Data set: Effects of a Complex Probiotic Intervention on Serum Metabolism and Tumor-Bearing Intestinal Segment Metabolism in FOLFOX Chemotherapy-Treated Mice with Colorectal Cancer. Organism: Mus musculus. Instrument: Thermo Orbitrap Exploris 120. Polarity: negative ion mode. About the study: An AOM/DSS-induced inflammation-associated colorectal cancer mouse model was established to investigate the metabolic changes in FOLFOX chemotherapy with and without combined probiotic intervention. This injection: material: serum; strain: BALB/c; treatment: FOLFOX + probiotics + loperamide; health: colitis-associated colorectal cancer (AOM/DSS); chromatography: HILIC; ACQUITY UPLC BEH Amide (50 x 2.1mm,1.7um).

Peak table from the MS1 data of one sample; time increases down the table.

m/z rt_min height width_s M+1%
241.011 1.16 2.1e5 9 -
894.492 1.16 2.0e5 4 44
868.462 1.16 2.0e5 4 -
215.020 1.16 1.8e5 9 -
168.857 1.16 1.7e5 3 -
157.061 1.16 1.7e5 12 -
212.032 1.16 1.7e5 11 -
166.860 1.16 1.5e5 3 -
806.544 1.16 1.4e5 4 -
533.250 1.16 1.3e5 3 -
347.198 1.16 1.2e5 4 -
739.536 1.16 1.2e5 6 -
368.215 1.16 1.2e5 13 -
834.576 1.16 1.2e5 4 -
198.017 1.16 1.1e5 9 -
211.000 1.16 1.1e5 7 -
391.069 1.16 1.1e5 4 -
738.539 1.16 1.1e5 4 -
88.059 1.16 1.0e5 4 -
398.103 1.16 9.7e4 3 -
541.255 1.16 9.6e4 14 -
504.308 1.16 9.6e4 7 -
552.308 1.16 9.1e4 8 -
371.103 1.16 8.7e4 3 -
91.174 1.16 7.6e4 3 -
110.898 1.17 1.7e6 10 -
320.064 1.17 1.6e6 5 11
816.529 1.17 6.8e5 9 48
532.285 1.17 4.2e5 7 26
222.025 1.17 3.3e5 5 -
768.528 1.17 2.9e5 5 40
281.014 1.17 1.9e5 7 -
166.835 1.17 1.5e5 8 -
182.929 1.17 1.5e5 4 -
868.557 1.17 1.5e5 7 -
200.032 1.17 1.4e5 11 -
508.339 1.17 1.2e5 9 -
132.900 1.17 1.1e5 4 -
363.072 1.17 8.3e4 4 -
169.833 1.17 8.3e4 5 -
